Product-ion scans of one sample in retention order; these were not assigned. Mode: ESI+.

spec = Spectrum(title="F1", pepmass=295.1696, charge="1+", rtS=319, peakList=[(237.1274, 999), (222.1040, 693), (251.1427, 592), (277.1584, 471), (295.1696, 441), (197.0960, 419), (253.1585, 391), (147.0805, 374), (248.1196, 351), (235.1113, 339)])

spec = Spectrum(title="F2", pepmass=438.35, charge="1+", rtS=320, peakList=[(95.0859, 999), (121.1013, 866), (107.0858, 741), (109.1015, 723), (135.1169, 612), (133.1012, 600), (123.1170, 556), (81.0704, 544), (119.0857, 533), (161.1325, 525)])

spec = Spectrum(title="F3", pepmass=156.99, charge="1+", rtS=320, peakList=[(115.9643, 999), (74.9381, 304), (125.0027, 202), (133.9747, 196), (106.9923, 158), (92.9485, 98), (97.0080, 67), (78.9976, 28), (110.0715, 22)])

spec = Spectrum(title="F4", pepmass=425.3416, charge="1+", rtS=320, peakList=[(95.0859, 999), (121.1014, 771), (135.1168, 754), (107.0858, 747), (109.1014, 654), (133.1012, 600), (81.0704, 565), (147.1169, 551), (175.1484, 543), (159.1169, 540)])

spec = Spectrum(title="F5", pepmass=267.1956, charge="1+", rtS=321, peakList=[(119.0857, 999), (133.1012, 838), (203.1794, 484), (69.0705, 424), (91.0546, 364), (147.1168, 308), (79.0548, 260), (81.0704, 237), (93.0703, 223), (67.0549, 203)])

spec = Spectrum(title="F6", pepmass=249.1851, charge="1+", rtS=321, peakList=[(119.0858, 999), (203.1796, 931), (133.1013, 797), (147.1168, 311), (91.0547, 299), (165.0911, 211), (137.0961, 173), (105.0703, 155), (147.0806, 136), (121.1014, 132)])

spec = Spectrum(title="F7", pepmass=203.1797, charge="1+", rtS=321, peakList=[(203.1796, 999), (133.1013, 854), (119.0858, 642), (147.1169, 623), (91.0547, 555), (121.1014, 328), (95.0860, 293), (105.0702, 288), (161.1325, 274), (81.0704, 265)])

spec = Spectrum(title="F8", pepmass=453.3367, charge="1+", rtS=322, peakList=[(107.0860, 999), (95.0860, 916), (121.1015, 884), (133.1013, 823), (159.1170, 748), (147.1169, 739), (119.0858, 730), (187.1483, 707), (109.1015, 696), (161.1326, 652)])

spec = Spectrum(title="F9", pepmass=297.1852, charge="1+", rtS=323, peakList=[(239.1428, 999), (185.0961, 855), (223.1117, 828), (279.1743, 802), (211.1117, 791), (197.0960, 775), (147.0805, 561), (111.0807, 546), (95.0860, 526), (297.1854, 433)])

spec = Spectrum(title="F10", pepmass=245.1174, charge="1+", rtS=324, peakList=[(245.1174, 999), (227.1070, 691), (199.1120, 229), (228.1104, 79), (217.1225, 75), (159.1170, 61), (64.0206, 54), (171.1169, 35), (200.1154, 31), (209.0957, 30)])

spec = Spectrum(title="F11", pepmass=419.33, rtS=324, peakList=[(419.3325, 999), (175.1483, 600), (133.1014, 590), (95.0861, 582), (107.0860, 540), (109.1016, 525), (121.1016, 522), (173.1326, 515), (119.0859, 500), (159.1170, 480)])

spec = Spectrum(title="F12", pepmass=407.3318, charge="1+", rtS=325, peakList=[(187.1484, 999), (95.0860, 879), (201.1639, 782), (121.1015, 779), (109.1016, 747), (133.1015, 743), (135.1168, 643), (119.0858, 633), (159.1170, 633), (81.0704, 631)])

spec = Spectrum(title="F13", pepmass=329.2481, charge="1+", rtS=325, peakList=[(137.0598, 999), (95.0860, 683), (81.0704, 675), (177.0909, 407), (109.1014, 341), (67.0549, 310), (121.1014, 221), (163.0753, 214), (93.0703, 132), (79.0548, 95)])

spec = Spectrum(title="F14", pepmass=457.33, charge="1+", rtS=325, peakList=[(95.0859, 999), (457.3317, 930), (121.1013, 908), (107.0857, 845), (109.1014, 812), (133.1012, 660), (135.1169, 633), (81.0704, 600), (147.1166, 580), (159.1168, 555)])

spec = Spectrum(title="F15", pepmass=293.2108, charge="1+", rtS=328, peakList=[(219.1742, 999), (81.0703, 850), (95.0858, 759), (93.0702, 542), (293.2105, 534), (67.0548, 515), (107.0857, 435), (95.0496, 422), (133.1011, 415), (119.0854, 398)])

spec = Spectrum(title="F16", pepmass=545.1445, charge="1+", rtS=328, peakList=[(459.1073, 999), (487.1021, 607), (471.1075, 415), (445.0917, 326), (427.0811, 288), (460.1117, 230), (429.1001, 216), (470.0993, 210), (456.0829, 192), (441.0998, 157)])

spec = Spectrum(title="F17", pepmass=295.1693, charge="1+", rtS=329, peakList=[(295.1693, 999), (135.0804, 739), (69.0341, 622), (147.0803, 561), (173.0961, 515), (97.0651, 333), (253.1220, 315), (149.0961, 299), (235.1114, 238), (161.0959, 220)])

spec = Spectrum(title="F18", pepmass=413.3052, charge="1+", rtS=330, peakList=[(159.1167, 999), (121.1013, 894), (177.1273, 712), (133.1014, 670), (95.0858, 654), (119.0857, 627), (107.0856, 616), (109.1015, 604), (395.2933, 544), (135.1166, 532)])

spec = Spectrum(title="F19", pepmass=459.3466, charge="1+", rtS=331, peakList=[(95.0859, 999), (121.1011, 896), (187.1479, 892), (109.1014, 847), (135.1167, 756), (205.1583, 732), (189.1637, 688), (133.1009, 684), (107.0857, 657), (201.1638, 649)])

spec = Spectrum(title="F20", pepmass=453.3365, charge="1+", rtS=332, peakList=[(203.1429, 999), (135.0805, 757), (95.0860, 692), (161.1324, 666), (159.1168, 649), (147.1169, 632), (121.1014, 608), (175.1482, 585), (133.1011, 580), (145.1012, 555)])

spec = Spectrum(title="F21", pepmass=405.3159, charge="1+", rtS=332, peakList=[(405.3140, 999), (145.1012, 682), (159.1167, 615), (95.0859, 576), (135.1168, 561), (121.1015, 469), (149.1324, 443), (161.1323, 426), (109.1014, 417), (107.0858, 411)])

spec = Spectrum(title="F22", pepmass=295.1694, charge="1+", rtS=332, peakList=[(295.1695, 999), (135.0807, 570), (69.0342, 524), (147.0805, 503), (173.0963, 389), (149.0961, 292), (253.1224, 261), (97.0652, 247), (63.9732, 210), (199.1122, 193)])

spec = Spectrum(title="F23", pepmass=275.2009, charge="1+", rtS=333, peakList=[(133.1013, 999), (275.2008, 980), (119.0858, 954), (105.0703, 927), (147.1169, 839), (81.0704, 798), (97.0652, 780), (149.0961, 672), (93.0704, 652), (79.0548, 635)])

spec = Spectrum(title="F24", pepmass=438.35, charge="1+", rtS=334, peakList=[(95.0860, 999), (107.0859, 889), (121.1014, 855), (135.1170, 843), (109.1015, 760), (81.0704, 652), (133.1013, 651), (147.1170, 590), (161.1327, 575), (123.1171, 554)])

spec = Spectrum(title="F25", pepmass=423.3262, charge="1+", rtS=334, peakList=[(95.0861, 999), (135.1170, 937), (107.0860, 881), (109.1016, 860), (121.1016, 858), (133.1014, 841), (159.1172, 823), (201.1641, 811), (161.1327, 761), (149.1327, 757)])

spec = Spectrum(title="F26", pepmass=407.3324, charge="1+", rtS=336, peakList=[(145.1016, 999), (161.1328, 978), (187.1484, 969), (175.1485, 812), (201.1642, 783), (95.0861, 759), (107.0861, 632), (109.1017, 632), (121.1015, 614), (159.1172, 594)])

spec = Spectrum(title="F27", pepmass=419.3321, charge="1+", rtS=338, peakList=[(419.3322, 999), (95.0861, 713), (107.0860, 585), (121.1015, 494), (133.1014, 489), (109.1017, 486), (175.1485, 429), (135.1171, 429), (161.1328, 419), (159.1171, 407)])

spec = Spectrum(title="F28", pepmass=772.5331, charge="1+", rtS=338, peakList=[(772.5326, 999), (744.5374, 165), (631.4532, 73), (745.5406, 32), (518.3684, 22), (658.4671, 12), (632.4572, 11), (659.4504, 9), (563.3922, 9)])

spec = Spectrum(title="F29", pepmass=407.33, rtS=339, peakList=[(95.0861, 999), (187.1485, 903), (107.0861, 898), (201.1641, 863), (121.1016, 823), (161.1327, 698), (159.1171, 690), (109.1016, 633), (133.1015, 632), (145.1015, 621)])

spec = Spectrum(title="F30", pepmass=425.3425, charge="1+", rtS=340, peakList=[(95.0861, 999), (109.1017, 892), (121.1016, 842), (133.1015, 774), (107.0861, 727), (161.1330, 681), (147.1172, 646), (187.1484, 645), (159.1171, 628), (201.1639, 614)])

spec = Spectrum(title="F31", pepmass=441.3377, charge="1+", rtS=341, peakList=[(191.1436, 999), (133.1016, 896), (85.0655, 743), (109.1017, 740), (121.1016, 666), (95.0862, 659), (173.1328, 635), (145.1015, 616), (159.1171, 613), (107.0862, 599)])

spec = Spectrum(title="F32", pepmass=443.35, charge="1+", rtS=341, peakList=[(95.0862, 999), (121.1016, 876), (109.1018, 845), (133.1015, 837), (85.0655, 756), (81.0706, 746), (107.0861, 726), (135.1172, 649), (159.1172, 645), (147.1173, 609)])

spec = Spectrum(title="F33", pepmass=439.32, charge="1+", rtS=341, peakList=[(95.0861, 999), (109.1017, 676), (81.0706, 616), (121.1015, 572), (107.0861, 506), (137.1327, 453), (135.1172, 427), (133.1015, 405), (159.1171, 363), (149.1327, 359)])

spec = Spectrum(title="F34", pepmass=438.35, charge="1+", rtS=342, peakList=[(95.0860, 999), (109.1015, 759), (121.1015, 634), (107.0859, 628), (81.0704, 593), (133.1013, 506), (135.1169, 502), (147.1170, 475), (159.1169, 409), (119.0858, 407)])

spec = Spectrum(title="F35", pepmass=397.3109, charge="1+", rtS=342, peakList=[(161.1326, 999), (147.1169, 801), (121.1014, 438), (95.0859, 408), (133.1014, 378), (135.1170, 356), (119.0858, 299), (109.1015, 288), (107.0859, 282), (149.1327, 244)])

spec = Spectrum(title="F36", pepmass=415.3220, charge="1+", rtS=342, peakList=[(85.0654, 999), (161.1328, 590), (121.1016, 539), (111.0807, 533), (135.0806, 529), (397.3127, 519), (95.0861, 499), (147.1170, 456), (133.1016, 440), (119.0857, 437)])

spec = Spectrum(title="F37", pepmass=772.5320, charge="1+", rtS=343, peakList=[(772.5314, 999), (744.5361, 160), (631.4521, 67), (745.5428, 30), (63.9995, 23), (518.3669, 19), (63.9957, 14), (658.4648, 11), (754.5223, 10), (659.4545, 10)])

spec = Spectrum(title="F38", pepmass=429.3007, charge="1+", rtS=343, peakList=[(121.1014, 999), (161.1326, 825), (393.2792, 701), (411.2888, 620), (203.1433, 568), (107.0859, 546), (149.1327, 520), (429.2999, 520), (365.2844, 485), (95.0861, 483)])

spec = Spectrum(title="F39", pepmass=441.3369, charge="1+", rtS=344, peakList=[(95.0862, 999), (109.1017, 711), (81.0706, 662), (121.1017, 619), (135.1173, 554), (133.1015, 539), (107.0861, 511), (119.0861, 479), (137.1328, 465), (187.1486, 428)])

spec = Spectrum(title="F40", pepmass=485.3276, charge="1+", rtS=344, peakList=[(283.2429, 999), (187.1487, 249), (327.2327, 233), (284.2464, 166), (81.0706, 162), (159.1174, 148), (161.1327, 146), (133.1016, 132), (121.1018, 131), (135.1172, 114)])

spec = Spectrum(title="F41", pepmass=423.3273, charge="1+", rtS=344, peakList=[(137.0965, 999), (95.0862, 917), (121.1017, 727), (109.1018, 630), (133.1016, 612), (107.0861, 602), (147.1173, 590), (119.0862, 555), (135.1173, 538), (145.1016, 525)])

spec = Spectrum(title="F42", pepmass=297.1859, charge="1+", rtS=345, peakList=[(147.0808, 999), (297.1859, 733), (225.1280, 503), (95.0861, 294), (185.0965, 257), (197.0967, 250), (279.1751, 226), (69.0707, 211), (173.0965, 211), (81.0706, 206)])

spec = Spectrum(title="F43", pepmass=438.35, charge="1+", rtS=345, peakList=[(95.0862, 999), (175.1486, 891), (135.1172, 760), (109.1017, 751), (107.0861, 750), (121.1016, 734), (133.1015, 733), (147.1172, 641), (161.1328, 632), (201.1642, 595)])

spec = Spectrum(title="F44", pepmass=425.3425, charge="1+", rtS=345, peakList=[(95.0862, 999), (81.0706, 654), (109.1017, 642), (121.1017, 632), (135.1173, 614), (107.0861, 586), (147.1172, 501), (187.1486, 472), (119.0860, 470), (133.1016, 465)])

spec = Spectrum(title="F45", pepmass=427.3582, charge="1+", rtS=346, peakList=[(95.0861, 999), (201.1642, 734), (81.0706, 700), (135.1172, 667), (191.1799, 624), (121.1016, 616), (145.1015, 572), (109.1017, 550), (107.0861, 548), (161.1329, 527)])

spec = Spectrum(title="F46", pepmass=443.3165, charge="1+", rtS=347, peakList=[(81.0706, 999), (95.0861, 706), (255.2112, 481), (121.1016, 476), (267.2112, 433), (109.1017, 383), (107.0861, 375), (133.1014, 369), (175.1484, 354), (161.1327, 353)])

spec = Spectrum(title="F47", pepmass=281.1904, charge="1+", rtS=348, peakList=[(197.0963, 999), (211.1120, 434), (281.1902, 408), (238.1353, 196), (239.1429, 155), (185.0962, 125), (173.0962, 118), (225.1276, 115), (199.1118, 113), (95.0860, 113)])

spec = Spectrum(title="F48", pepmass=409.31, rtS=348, peakList=[(203.1798, 999), (95.0861, 879), (177.1641, 719), (107.0860, 657), (121.1015, 592), (149.1327, 590), (205.1590, 525), (109.1016, 519), (175.1484, 501), (133.1014, 450)])

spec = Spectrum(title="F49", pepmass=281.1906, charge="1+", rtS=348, peakList=[(197.0965, 999), (211.1121, 432), (281.1904, 377), (198.0999, 245), (238.1355, 202), (239.1424, 188), (212.1168, 148), (185.0965, 132), (225.1277, 123), (173.0964, 113)])

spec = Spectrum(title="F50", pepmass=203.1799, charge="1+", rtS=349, peakList=[(203.1801, 999), (133.1016, 984), (147.1172, 790), (105.0705, 616), (119.0861, 457), (95.0863, 441), (109.1018, 382), (161.1329, 320), (107.0862, 239), (81.0707, 224)])

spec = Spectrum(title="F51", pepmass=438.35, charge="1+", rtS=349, peakList=[(95.0860, 999), (189.1639, 840), (107.0859, 768), (121.1015, 763), (109.1015, 741), (201.1639, 698), (135.1169, 680), (133.1013, 647), (175.1482, 647), (119.0859, 627)])

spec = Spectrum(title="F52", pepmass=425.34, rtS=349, peakList=[(95.0860, 999), (109.1016, 740), (107.0860, 705), (121.1015, 670), (81.0705, 647), (135.1169, 584), (161.1327, 571), (149.1326, 561), (133.1013, 552), (147.1169, 508)])

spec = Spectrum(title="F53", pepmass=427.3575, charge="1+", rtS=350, peakList=[(95.0861, 999), (121.1015, 636), (81.0705, 634), (109.1016, 620), (135.1171, 567), (107.0859, 555), (161.1327, 550), (201.1641, 509), (147.1171, 482), (133.1014, 474)])

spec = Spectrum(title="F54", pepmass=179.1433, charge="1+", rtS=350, peakList=[(81.0705, 999), (95.0860, 858), (67.0549, 766), (179.1432, 727), (79.0549, 611), (93.0704, 497), (119.0858, 428), (91.0547, 422), (97.0653, 406), (83.0497, 363)])

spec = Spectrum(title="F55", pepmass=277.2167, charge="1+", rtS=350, peakList=[(93.0704, 999), (135.1170, 817), (107.0859, 787), (121.1014, 640), (81.0704, 538), (79.0548, 505), (95.0860, 430), (71.0862, 397), (67.0549, 360), (277.2165, 294)])

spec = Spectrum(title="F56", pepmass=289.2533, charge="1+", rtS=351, peakList=[(163.1484, 999), (149.1328, 331), (123.1172, 213), (109.1017, 200), (81.0705, 193), (107.0861, 190), (95.0861, 170), (289.2530, 112), (121.1016, 103), (161.1327, 102)])

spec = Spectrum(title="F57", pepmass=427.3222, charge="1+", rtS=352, peakList=[(133.1017, 999), (161.1331, 832), (95.0863, 790), (121.1017, 777), (201.1644, 626), (107.0862, 616), (109.1018, 600), (81.0706, 546), (145.1016, 539), (159.1173, 536)])

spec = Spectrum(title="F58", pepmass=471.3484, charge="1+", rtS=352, peakList=[(81.0709, 999), (95.0864, 549), (133.1020, 430), (173.1334, 420), (283.2437, 399), (175.1490, 391), (135.1176, 358), (121.1021, 335), (187.1492, 318), (107.0864, 304)])

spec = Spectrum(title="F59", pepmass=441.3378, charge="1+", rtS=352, peakList=[(133.1020, 999), (81.0708, 930), (95.0864, 930), (121.1020, 858), (107.0864, 803), (161.1333, 760), (109.1021, 704), (135.1176, 685), (119.0864, 679), (173.1334, 659)])

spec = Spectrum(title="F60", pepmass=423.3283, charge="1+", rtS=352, peakList=[(95.0862, 999), (121.1018, 926), (109.1018, 859), (107.0862, 822), (133.1016, 815), (135.1172, 710), (147.1172, 669), (145.1016, 659), (159.1173, 636), (119.0861, 633)])

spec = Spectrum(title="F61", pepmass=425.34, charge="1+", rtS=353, peakList=[(95.0861, 999), (81.0706, 749), (109.1017, 707), (135.1172, 691), (107.0861, 681), (121.1017, 662), (147.1173, 607), (161.1328, 595), (187.1487, 542), (133.1015, 528)])

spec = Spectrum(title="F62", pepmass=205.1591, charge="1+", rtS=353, peakList=[(121.1016, 999), (107.0861, 941), (175.1485, 929), (163.1121, 916), (205.1590, 824), (145.1014, 816), (187.1483, 731), (133.1015, 720), (113.9642, 523), (95.0861, 499)])

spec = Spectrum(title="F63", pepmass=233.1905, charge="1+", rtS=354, peakList=[(233.1904, 999), (217.1591, 145), (57.0707, 43), (218.1628, 17), (133.1017, 9), (121.1017, 9), (215.1797, 9), (159.1173, 8), (95.0861, 7), (177.1279, 7)])

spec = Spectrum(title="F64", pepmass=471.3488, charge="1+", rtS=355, peakList=[(81.0707, 999), (95.0862, 827), (121.1019, 765), (133.1017, 623), (173.1330, 559), (109.1021, 551), (107.0863, 549), (175.1489, 537), (135.1175, 534), (187.1486, 505)])

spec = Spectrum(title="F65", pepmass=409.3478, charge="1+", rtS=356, peakList=[(177.1642, 999), (121.1016, 974), (95.0861, 922), (107.0861, 721), (135.1171, 578), (189.1642, 570), (109.1017, 568), (81.0706, 554), (175.1485, 462), (149.1328, 446)])

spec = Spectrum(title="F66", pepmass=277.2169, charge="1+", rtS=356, peakList=[(93.0704, 999), (81.0705, 854), (81.0341, 824), (67.0550, 804), (69.0706, 702), (95.0497, 626), (107.0860, 612), (79.0549, 598), (277.2166, 496), (95.0861, 463)])

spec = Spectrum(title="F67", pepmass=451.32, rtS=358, peakList=[(135.0807, 999), (121.1015, 925), (107.0861, 695), (95.0861, 679), (133.1016, 655), (135.1171, 597), (149.0963, 583), (109.1015, 537), (123.1172, 534), (147.1173, 528)])

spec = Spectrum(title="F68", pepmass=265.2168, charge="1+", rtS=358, peakList=[(73.0291, 999), (191.1799, 246), (95.0861, 100), (129.0914, 88), (109.1017, 79), (81.0705, 75), (135.1170, 72), (265.2179, 64), (121.1017, 62), (163.1484, 49)])

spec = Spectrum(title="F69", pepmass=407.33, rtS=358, peakList=[(95.0861, 999), (121.1016, 713), (107.0860, 704), (187.1486, 676), (145.1015, 662), (109.1017, 648), (201.1643, 627), (133.1016, 589), (159.1172, 580), (161.1327, 548)])

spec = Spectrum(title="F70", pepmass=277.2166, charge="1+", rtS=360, peakList=[(93.0704, 999), (81.0704, 880), (67.0549, 728), (107.0859, 581), (79.0548, 556), (95.0860, 553), (69.0705, 525), (95.0495, 380), (133.1013, 370), (105.0703, 359)])

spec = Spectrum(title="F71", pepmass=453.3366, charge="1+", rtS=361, peakList=[(121.1013, 999), (133.1013, 463), (95.0859, 368), (81.0704, 343), (175.1480, 328), (107.0858, 327), (109.1015, 321), (147.1168, 317), (93.0703, 313), (145.1014, 312)])

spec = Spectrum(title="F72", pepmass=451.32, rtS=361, peakList=[(135.0806, 999), (121.1015, 945), (109.1016, 774), (95.0861, 769), (159.1169, 764), (107.0860, 654), (123.1173, 612), (81.0704, 600), (135.1168, 557), (161.1325, 556)])

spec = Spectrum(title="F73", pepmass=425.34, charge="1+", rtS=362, peakList=[(95.0861, 999), (109.1017, 814), (121.1015, 729), (107.0860, 688), (133.1014, 680), (123.1171, 561), (81.0705, 550), (135.1169, 549), (161.1326, 510), (147.1171, 448)])

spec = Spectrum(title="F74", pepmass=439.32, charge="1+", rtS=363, peakList=[(95.0860, 999), (109.1015, 842), (107.0859, 801), (121.1015, 799), (133.1014, 707), (147.1170, 619), (135.1170, 615), (149.1326, 589), (159.1169, 589), (119.0859, 584)])

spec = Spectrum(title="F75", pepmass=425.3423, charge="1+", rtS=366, peakList=[(95.0860, 999), (109.1015, 667), (81.0704, 636), (107.0859, 629), (121.1014, 597), (135.1170, 518), (133.1014, 439), (161.1328, 435), (147.1169, 430), (119.0858, 396)])

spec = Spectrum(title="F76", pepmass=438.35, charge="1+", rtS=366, peakList=[(95.0860, 999), (109.1015, 860), (121.1014, 842), (107.0859, 784), (133.1013, 732), (135.1169, 668), (81.0704, 667), (147.1169, 607), (159.1169, 605), (119.0857, 569)])

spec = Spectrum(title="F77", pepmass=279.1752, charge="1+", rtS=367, peakList=[(223.1122, 999), (81.0706, 972), (95.0862, 951), (149.0237, 768), (211.1125, 642), (67.0550, 625), (237.1281, 543), (261.1645, 493), (109.1017, 404), (195.1175, 373)])

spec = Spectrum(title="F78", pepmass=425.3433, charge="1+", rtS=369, peakList=[(95.0862, 999), (109.1017, 743), (121.1016, 662), (201.1643, 541), (135.1172, 493), (107.0861, 464), (133.1015, 435), (149.1328, 414), (123.1173, 404), (147.1173, 392)])

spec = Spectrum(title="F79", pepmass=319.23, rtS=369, peakList=[(210.9905, 999), (234.0068, 113), (192.9799, 92), (229.0016, 73), (182.9955, 68), (211.9943, 43), (81.0705, 39), (210.9704, 34), (109.1016, 28), (95.0861, 27)])

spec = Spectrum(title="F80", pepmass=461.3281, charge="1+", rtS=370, peakList=[(121.1016, 999), (109.1018, 595), (95.0863, 579), (133.1016, 579), (107.0861, 566), (147.1173, 494), (81.0705, 467), (145.1015, 452), (119.0859, 429), (123.1172, 428)])

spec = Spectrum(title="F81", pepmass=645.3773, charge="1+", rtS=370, peakList=[(465.3346, 999), (645.3786, 252), (466.3380, 144), (64.0121, 87), (203.0313, 52), (114.0920, 33), (64.0157, 22)])

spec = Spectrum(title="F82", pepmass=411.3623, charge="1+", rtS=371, peakList=[(205.1587, 999), (95.0859, 953), (109.1014, 725), (203.1794, 581), (107.0858, 554), (177.1637, 548), (149.1324, 531), (121.1013, 525), (81.0704, 524), (189.1637, 518)])

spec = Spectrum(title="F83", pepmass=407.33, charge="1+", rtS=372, peakList=[(201.1642, 999), (95.0861, 624), (187.1484, 612), (407.3301, 540), (109.1016, 536), (145.1013, 520), (159.1169, 495), (107.0860, 477), (175.1486, 477), (135.1173, 476)])

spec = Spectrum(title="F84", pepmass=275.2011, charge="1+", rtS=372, peakList=[(215.1798, 999), (145.1015, 545), (159.1170, 378), (275.2011, 319), (131.0859, 319), (81.0705, 259), (93.0704, 238), (133.1013, 218), (95.0862, 213), (210.9908, 197)])

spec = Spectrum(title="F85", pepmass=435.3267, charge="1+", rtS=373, peakList=[(135.0807, 999), (123.1171, 898), (137.0963, 892), (121.1015, 853), (107.0861, 808), (95.0861, 796), (109.1017, 629), (81.0705, 615), (119.0859, 599), (133.1015, 596)])

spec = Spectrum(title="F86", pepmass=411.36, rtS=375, peakList=[(95.0861, 999), (203.1797, 777), (109.1016, 776), (121.1015, 630), (205.1593, 622), (81.0705, 578), (135.1171, 561), (189.1641, 551), (161.1328, 549), (149.1326, 543)])

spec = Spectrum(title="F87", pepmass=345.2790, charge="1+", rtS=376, peakList=[(81.0704, 999), (95.0860, 941), (137.0598, 654), (135.1170, 419), (121.1014, 380), (133.1013, 358), (107.0859, 354), (93.0703, 347), (173.1325, 339), (109.1015, 336)])

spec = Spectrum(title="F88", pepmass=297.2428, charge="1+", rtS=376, peakList=[(183.1381, 999), (95.0861, 321), (169.1590, 233), (81.0704, 233), (57.0706, 189), (71.0862, 180), (67.0549, 145), (109.1016, 130), (69.0706, 121), (121.1015, 94)])

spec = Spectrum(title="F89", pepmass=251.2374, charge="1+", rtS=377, peakList=[(95.0861, 999), (81.0706, 566), (169.1590, 499), (109.1017, 452), (67.0550, 358), (57.0343, 354), (57.0707, 328), (71.0863, 309), (69.0706, 255), (121.1016, 178)])

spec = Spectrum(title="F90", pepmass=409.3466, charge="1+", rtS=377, peakList=[(95.0859, 999), (81.0704, 659), (107.0858, 529), (109.1015, 528), (121.1014, 493), (135.1169, 473), (149.1325, 436), (133.1012, 402), (147.1168, 388), (161.1323, 362)])

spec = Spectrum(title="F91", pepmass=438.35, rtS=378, peakList=[(95.0859, 999), (121.1013, 837), (109.1014, 812), (135.1168, 699), (107.0858, 668), (123.1170, 661), (133.1012, 583), (81.0704, 548), (161.1324, 519), (147.1168, 481)])

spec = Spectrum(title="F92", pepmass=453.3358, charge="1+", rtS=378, peakList=[(81.0705, 999), (95.0861, 978), (107.0860, 820), (121.1015, 795), (133.1013, 701), (109.1017, 679), (147.1171, 584), (119.0859, 576), (173.1327, 575), (149.0962, 555)])

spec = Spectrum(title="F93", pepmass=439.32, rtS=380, peakList=[(95.0860, 999), (109.1016, 788), (121.1015, 735), (135.1170, 617), (123.1171, 615), (107.0860, 597), (161.1328, 524), (133.1014, 501), (147.1171, 494), (81.0704, 467)])

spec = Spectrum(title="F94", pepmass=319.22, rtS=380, peakList=[(210.9903, 999), (234.0060, 106), (192.9802, 88), (229.0011, 81), (182.9959, 68), (224.9690, 62), (211.9943, 59), (116.9721, 54), (139.9882, 32), (107.0859, 26)])

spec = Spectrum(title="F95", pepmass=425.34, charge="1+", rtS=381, peakList=[(95.0860, 999), (109.1015, 779), (107.0859, 675), (121.1013, 635), (135.1169, 603), (81.0704, 558), (123.1170, 448), (147.1171, 446), (119.0858, 445), (133.1013, 423)])

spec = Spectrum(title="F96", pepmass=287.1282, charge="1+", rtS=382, peakList=[(287.1277, 999), (233.0809, 339), (173.0961, 245), (245.0809, 191), (272.1042, 105), (201.0912, 85), (217.0858, 71), (269.1172, 65), (259.0963, 64), (95.0861, 62)])

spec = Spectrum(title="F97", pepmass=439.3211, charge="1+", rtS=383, peakList=[(203.1436, 999), (149.0964, 654), (95.0862, 632), (439.3200, 547), (109.1017, 541), (177.1278, 521), (133.1016, 516), (217.1592, 516), (107.0862, 477), (147.1172, 477)])

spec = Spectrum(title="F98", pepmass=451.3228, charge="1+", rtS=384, peakList=[(135.0809, 999), (187.1486, 895), (203.1436, 817), (161.1329, 659), (95.0862, 609), (133.1016, 588), (149.0966, 574), (145.1015, 511), (159.1173, 503), (85.0655, 495)])

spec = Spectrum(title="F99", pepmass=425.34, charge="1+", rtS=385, peakList=[(95.0862, 999), (109.1018, 799), (121.1018, 715), (133.1017, 672), (107.0862, 669), (135.1172, 612), (81.0707, 588), (147.1173, 551), (161.1329, 515), (189.1645, 444)])

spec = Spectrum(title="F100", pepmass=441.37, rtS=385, peakList=[(81.0706, 999), (95.0862, 863), (85.0655, 695), (121.1016, 624), (109.1017, 538), (281.2273, 522), (161.1329, 506), (133.1016, 485), (107.0861, 455), (135.1173, 442)])

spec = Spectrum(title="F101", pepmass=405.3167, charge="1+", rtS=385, peakList=[(145.1015, 999), (405.3147, 991), (95.0861, 482), (149.0964, 448), (109.1016, 447), (159.1171, 435), (201.1641, 417), (133.1015, 397), (107.0860, 385), (121.1015, 360)])

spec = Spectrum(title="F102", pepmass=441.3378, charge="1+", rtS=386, peakList=[(81.0705, 999), (85.0655, 914), (95.0861, 809), (281.2270, 789), (293.2263, 439), (121.1016, 410), (109.1017, 390), (199.1487, 378), (299.2371, 368), (311.2379, 365)])

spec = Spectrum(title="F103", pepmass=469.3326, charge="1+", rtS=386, peakList=[(81.0705, 999), (311.2375, 938), (133.1016, 725), (95.0862, 667), (64.0314, 652), (109.1016, 560), (173.1329, 517), (295.2421, 512), (293.2277, 508), (107.0860, 504)])

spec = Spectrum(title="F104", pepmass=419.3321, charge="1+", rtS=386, peakList=[(419.3316, 999), (401.3215, 445), (95.0861, 376), (133.1015, 349), (201.1641, 335), (121.1016, 304), (135.1171, 298), (159.1171, 268), (145.1014, 264), (109.1017, 263)])

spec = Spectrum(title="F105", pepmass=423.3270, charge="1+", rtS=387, peakList=[(149.0961, 999), (145.1011, 745), (159.1167, 708), (203.1430, 627), (95.0858, 611), (217.1589, 579), (161.1323, 574), (137.0960, 574), (133.1012, 549), (147.1168, 524)])

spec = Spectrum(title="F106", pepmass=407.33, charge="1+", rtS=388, peakList=[(95.0860, 999), (201.1640, 731), (81.0705, 581), (121.1015, 559), (145.1015, 549), (107.0860, 537), (109.1016, 501), (159.1171, 481), (133.1014, 473), (187.1484, 468)])

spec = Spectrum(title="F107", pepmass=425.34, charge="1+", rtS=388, peakList=[(95.0860, 999), (109.1015, 659), (121.1014, 613), (107.0859, 577), (133.1014, 516), (81.0704, 507), (135.1169, 497), (147.1170, 446), (119.0859, 415), (159.1171, 408)])

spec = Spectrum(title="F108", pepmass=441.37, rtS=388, peakList=[(81.0704, 999), (95.0859, 983), (85.0654, 719), (281.2266, 637), (107.0858, 505), (133.1014, 500), (135.1168, 467), (121.1012, 460), (109.1014, 453), (161.1326, 436)])

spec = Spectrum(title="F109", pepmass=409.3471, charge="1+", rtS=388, peakList=[(95.0860, 999), (121.1014, 763), (109.1015, 705), (135.1170, 662), (107.0859, 649), (81.0704, 643), (133.1013, 597), (147.1169, 526), (161.1326, 478), (123.1170, 478)])

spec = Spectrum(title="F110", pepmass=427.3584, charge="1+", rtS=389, peakList=[(95.0862, 999), (109.1017, 695), (121.1016, 666), (81.0706, 641), (135.1173, 532), (107.0861, 509), (123.1172, 375), (133.1016, 363), (119.0860, 349), (175.1485, 337)])

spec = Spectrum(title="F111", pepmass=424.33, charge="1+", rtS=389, peakList=[(95.0862, 999), (109.1017, 813), (121.1017, 806), (135.1172, 725), (107.0862, 674), (81.0706, 633), (133.1016, 614), (147.1172, 564), (161.1329, 557), (145.1018, 547)])

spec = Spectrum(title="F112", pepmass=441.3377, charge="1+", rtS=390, peakList=[(95.0861, 999), (81.0706, 812), (109.1018, 546), (121.1018, 503), (85.0655, 501), (135.1173, 476), (63.9715, 453), (133.1017, 438), (107.0861, 436), (147.1172, 424)])

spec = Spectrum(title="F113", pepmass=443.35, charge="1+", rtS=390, peakList=[(95.0862, 999), (109.1017, 791), (81.0706, 683), (121.1017, 671), (147.1173, 549), (133.1014, 531), (107.0860, 517), (161.1331, 481), (135.1172, 468), (119.0860, 425)])

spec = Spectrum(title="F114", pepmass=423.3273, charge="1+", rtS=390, peakList=[(95.0862, 999), (109.1017, 788), (107.0862, 744), (121.1018, 717), (135.1172, 656), (81.0706, 649), (133.1016, 646), (161.1328, 630), (159.1173, 598), (147.1172, 573)])

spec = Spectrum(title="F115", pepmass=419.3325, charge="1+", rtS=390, peakList=[(419.3315, 999), (95.0863, 407), (133.1017, 391), (109.1018, 362), (107.0861, 333), (161.1329, 326), (121.1017, 321), (119.0860, 307), (159.1172, 306), (401.3228, 305)])

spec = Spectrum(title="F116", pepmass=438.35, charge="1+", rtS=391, peakList=[(201.1647, 999), (95.0864, 886), (135.1175, 799), (107.0863, 742), (419.3327, 729), (121.1019, 721), (187.1490, 717), (159.1177, 679), (133.1018, 649), (420.3357, 640)])

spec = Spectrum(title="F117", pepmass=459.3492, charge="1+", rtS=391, peakList=[(123.1175, 999), (399.3285, 967), (135.1176, 809), (163.1489, 619), (95.0863, 613), (121.1018, 578), (149.1329, 515), (107.0864, 512), (85.0658, 444), (109.1019, 436)])

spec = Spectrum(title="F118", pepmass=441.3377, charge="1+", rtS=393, peakList=[(95.0862, 999), (161.1329, 696), (109.1017, 690), (121.1017, 677), (133.1016, 667), (85.0654, 663), (147.1172, 654), (107.0860, 621), (135.0808, 616), (203.1438, 559)])

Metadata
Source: Euphorbiaceae
Acquired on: Q-Exactive Plus
Study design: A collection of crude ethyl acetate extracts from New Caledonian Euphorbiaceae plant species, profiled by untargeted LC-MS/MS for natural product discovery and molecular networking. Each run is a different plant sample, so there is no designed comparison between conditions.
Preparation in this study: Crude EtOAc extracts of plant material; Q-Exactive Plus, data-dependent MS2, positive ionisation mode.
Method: Q-Exactive Plus, ddMS2, positive mode
Extract: ethyl acetate
Material: plant crude extract
Setting: New Caledonia
Project: New Caledonian Euphorbiaceae part1
Tags: euphorbiaceae, new-caledonia
MassIVE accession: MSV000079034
